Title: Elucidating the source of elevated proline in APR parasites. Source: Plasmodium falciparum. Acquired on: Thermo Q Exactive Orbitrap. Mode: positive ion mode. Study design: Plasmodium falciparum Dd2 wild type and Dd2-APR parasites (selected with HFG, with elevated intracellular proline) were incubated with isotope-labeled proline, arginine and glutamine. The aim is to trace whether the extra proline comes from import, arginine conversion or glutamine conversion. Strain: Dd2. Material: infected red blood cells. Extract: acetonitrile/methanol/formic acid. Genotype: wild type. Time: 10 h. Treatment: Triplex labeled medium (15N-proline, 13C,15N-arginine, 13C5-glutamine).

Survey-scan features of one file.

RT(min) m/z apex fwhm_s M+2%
9.20 175.119 1.1e7 5 2
9.21 130.098 7.6e5 5 -
9.21 199.101 7.9e5 4 -
9.22 100.076 1.3e7 1 -
9.22 100.076 1.3e7 5 -
9.29 167.013 1.1e6 33 -
9.30 156.077 8.1e6 7 -
9.30 110.071 1.7e6 7 -
9.32 135.098 1.6e6 2 -
9.32 178.059 7.2e5 6 -
9.34 118.071 4.0e6 4 -
9.34 135.098 2.3e6 3 -
9.34 116.071 9.6e5 5 -
9.34 117.087 9.2e5 2 -
9.38 110.071 7.6e5 6 -
9.41 72.081 2.8e6 2 -
9.43 72.081 3.6e6 1 2
9.44 72.081 3.5e6 1 -
9.44 89.107 1.3e6 6 -
9.44 73.078 1.1e6 3 -
9.45 147.113 1.3e7 4 -
9.45 130.086 1.2e7 4 1
9.45 169.095 1.5e6 4 -
9.45 84.081 1.0e6 2 -
9.45 90.104 8.7e5 6 -
9.45 131.090 8.0e5 4 -
9.45 118.071 7.7e5 2 -
9.46 72.081 3.1e6 3 -
9.46 191.077 1.1e6 5 -
9.48 229.155 1.4e6 5 -
9.50 213.098 9.3e5 5 -
9.52 100.076 1.3e7 1 -
9.54 100.076 1.3e7 2 -
9.67 122.071 3.5e6 5 -
9.67 265.112 6.4e6 5 5
9.67 144.048 1.2e6 4 5
9.80 203.151 1.5e6 5 11
9.80 188.176 9.3e5 8 -
9.90 125.986 1.2e6 11 -
9.91 241.155 8.9e5 39 -
9.94 100.076 1.3e7 1 -
9.96 100.076 1.3e7 2 -
10.00 100.076 1.3e7 3 -
10.04 100.076 1.3e7 5 -
10.14 100.076 1.3e7 3 -
10.17 100.076 1.2e7 1 -
10.22 399.145 1.8e6 7 -
10.23 125.986 1.2e6 14 -
10.26 100.076 1.2e7 1 -
10.28 100.076 1.3e7 3 -
10.32 175.144 1.3e6 4 -
10.32 125.986 9.9e5 2 -
10.36 198.124 1.2e6 5 -
10.39 100.076 1.3e7 5 -
10.41 125.986 1.0e6 6 -
10.48 100.076 1.3e7 2 -
10.50 258.110 3.0e6 5 1
10.50 280.092 9.1e5 5 -
10.51 100.076 1.3e7 4 -
10.56 125.986 1.0e6 11 -
10.58 100.076 1.3e7 3 -
10.61 100.076 1.3e7 2 -
10.65 125.986 1.1e6 2 -
10.70 112.112 2.8e6 7 -
10.71 146.165 4.5e7 23 -
10.71 129.139 9.1e6 17 -
10.72 147.162 2.7e6 23 -
10.72 72.081 8.1e5 2 -
10.74 100.076 1.3e7 3 -
10.74 72.081 7.4e5 3 -
10.75 112.112 2.5e6 2 -
10.78 100.076 1.3e7 1 -
10.80 125.986 1.1e6 9 -
10.84 100.076 1.3e7 3 -
10.85 112.112 1.8e6 2 -
10.85 125.986 1.0e6 2 -
10.86 100.076 1.3e7 1 -
10.95 100.076 1.3e7 3 -
10.95 129.139 5.9e6 11 -
11.00 112.112 1.6e6 14 -
11.02 125.986 1.1e6 8 -
11.06 100.076 1.3e7 4 -
11.08 242.642 1.3e6 6 -
11.17 129.139 3.4e6 3 -
11.20 129.139 2.9e6 4 -
11.24 112.112 7.5e5 2 -
11.27 100.076 1.3e7 4 -
11.27 112.112 7.8e5 6 -
11.27 125.986 1.0e6 74 -
11.29 129.139 2.4e6 11 -
11.30 189.160 9.4e6 6 -
11.31 100.076 1.3e7 4 -
11.45 100.076 1.2e7 1 -
11.54 357.250 1.6e6 6 2
11.55 179.129 3.0e6 6 -
11.56 100.076 1.3e7 7 -
11.66 100.076 1.3e7 6 -
11.67 129.139 1.1e6 3 -
11.72 206.056 1.5e6 23 -
11.73 184.074 1.6e7 22 1
